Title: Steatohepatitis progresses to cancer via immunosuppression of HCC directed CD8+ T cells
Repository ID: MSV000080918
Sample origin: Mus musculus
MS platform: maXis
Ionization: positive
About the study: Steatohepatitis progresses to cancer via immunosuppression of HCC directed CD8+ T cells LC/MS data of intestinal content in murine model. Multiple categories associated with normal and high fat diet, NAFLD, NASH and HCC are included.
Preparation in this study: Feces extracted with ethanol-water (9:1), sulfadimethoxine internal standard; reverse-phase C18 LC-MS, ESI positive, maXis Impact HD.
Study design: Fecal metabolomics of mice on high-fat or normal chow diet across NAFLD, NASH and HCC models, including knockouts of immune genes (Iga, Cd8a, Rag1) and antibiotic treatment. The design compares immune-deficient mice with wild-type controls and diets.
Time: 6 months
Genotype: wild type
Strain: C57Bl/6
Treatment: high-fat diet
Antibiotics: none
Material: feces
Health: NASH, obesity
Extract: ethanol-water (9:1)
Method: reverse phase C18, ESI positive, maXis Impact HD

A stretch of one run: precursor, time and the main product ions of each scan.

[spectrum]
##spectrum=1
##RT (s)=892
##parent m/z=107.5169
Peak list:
84.016 | 0.195
85.006 | 0.145
86.006 | 1.000
87.006 | 0.150
93.021 | 0.560
95.013 | 0.460
95.070 | 0.165
96.006 | 0.170
99.012 | 0.125
105.030 | 0.165

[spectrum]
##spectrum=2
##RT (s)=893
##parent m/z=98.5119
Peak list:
78.000 | 0.144
82.997 | 0.055
86.006 | 0.063
87.004 | 1.000
87.092 | 0.021
88.006 | 0.035
90.948 | 0.031
95.012 | 0.057
96.009 | 0.515
97.009 | 0.068

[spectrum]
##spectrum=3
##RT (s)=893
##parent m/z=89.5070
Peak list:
77.999 | 0.177
82.997 | 0.030
86.007 | 0.078
87.004 | 1.000

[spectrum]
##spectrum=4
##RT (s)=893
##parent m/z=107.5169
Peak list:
77.001 | 0.372
81.938 | 0.110
84.014 | 0.183
86.007 | 1.000
87.003 | 0.354
95.012 | 0.305
97.951 | 0.329

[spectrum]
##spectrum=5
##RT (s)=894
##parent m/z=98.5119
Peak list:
77.002 | 0.034
77.998 | 0.153
82.998 | 0.022
86.007 | 0.044
87.004 | 1.000
88.006 | 0.035
96.009 | 0.528

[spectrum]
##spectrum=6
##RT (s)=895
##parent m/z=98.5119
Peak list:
77.999 | 0.190
86.005 | 0.064
87.004 | 1.000
90.948 | 0.037
95.011 | 0.042
96.009 | 0.489
97.008 | 0.035

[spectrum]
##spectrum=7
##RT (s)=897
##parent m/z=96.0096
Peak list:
77.002 | 0.096
78.001 | 0.209
85.007 | 0.057
86.007 | 0.232
87.004 | 1.000
88.952 | 0.029
90.946 | 0.028
94.023 | 0.024
94.065 | 0.190
96.010 | 0.292

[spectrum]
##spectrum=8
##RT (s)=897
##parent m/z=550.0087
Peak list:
115.959 | 0.250
133.967 | 0.057
526.991 | 0.835
527.495 | 0.201
527.986 | 0.050
529.498 | 0.050
537.500 | 0.064
538.502 | 1.000
539.004 | 0.187
539.511 | 0.092

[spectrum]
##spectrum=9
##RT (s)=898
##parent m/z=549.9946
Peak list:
74.934 | 0.079
115.962 | 0.231
133.970 | 0.080
525.993 | 0.093
526.992 | 0.860
527.494 | 0.136
527.992 | 0.083
538.500 | 1.000
539.001 | 0.213
539.502 | 0.080

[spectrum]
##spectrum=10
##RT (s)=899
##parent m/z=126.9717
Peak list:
84.940 | 0.230
84.959 | 1.000
99.949 | 0.103
99.971 | 0.103
102.969 | 0.100
114.968 | 0.107
116.971 | 0.107
118.941 | 0.188
118.966 | 0.180
125.083 | 0.276

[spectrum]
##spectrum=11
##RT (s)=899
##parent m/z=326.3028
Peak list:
178.869 | 0.157
179.877 | 0.187
197.880 | 0.180
246.861 | 0.700
247.241 | 0.191
257.247 | 0.243
264.866 | 0.524
265.246 | 0.236
282.881 | 1.000
285.278 | 0.288

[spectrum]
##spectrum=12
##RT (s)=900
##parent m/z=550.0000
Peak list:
115.958 | 0.120
133.971 | 0.092
517.974 | 0.096
525.994 | 0.118
526.990 | 0.862
527.493 | 0.334
537.506 | 0.083
538.496 | 1.000
539.005 | 0.173
539.504 | 0.122

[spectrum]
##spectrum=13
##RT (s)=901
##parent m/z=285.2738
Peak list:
118.946 | 0.123
206.871 | 0.104
222.987 | 0.118
231.899 | 0.175
257.246 | 1.000
258.251 | 0.120
262.916 | 0.109
264.874 | 0.144
270.986 | 0.104
282.884 | 0.165

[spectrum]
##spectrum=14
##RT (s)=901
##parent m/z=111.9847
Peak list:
77.999 | 0.210
82.997 | 0.053
87.005 | 1.000
88.006 | 0.101
90.948 | 0.087
96.009 | 0.325
97.009 | 0.101
99.014 | 0.052
99.948 | 0.209
109.944 | 0.052
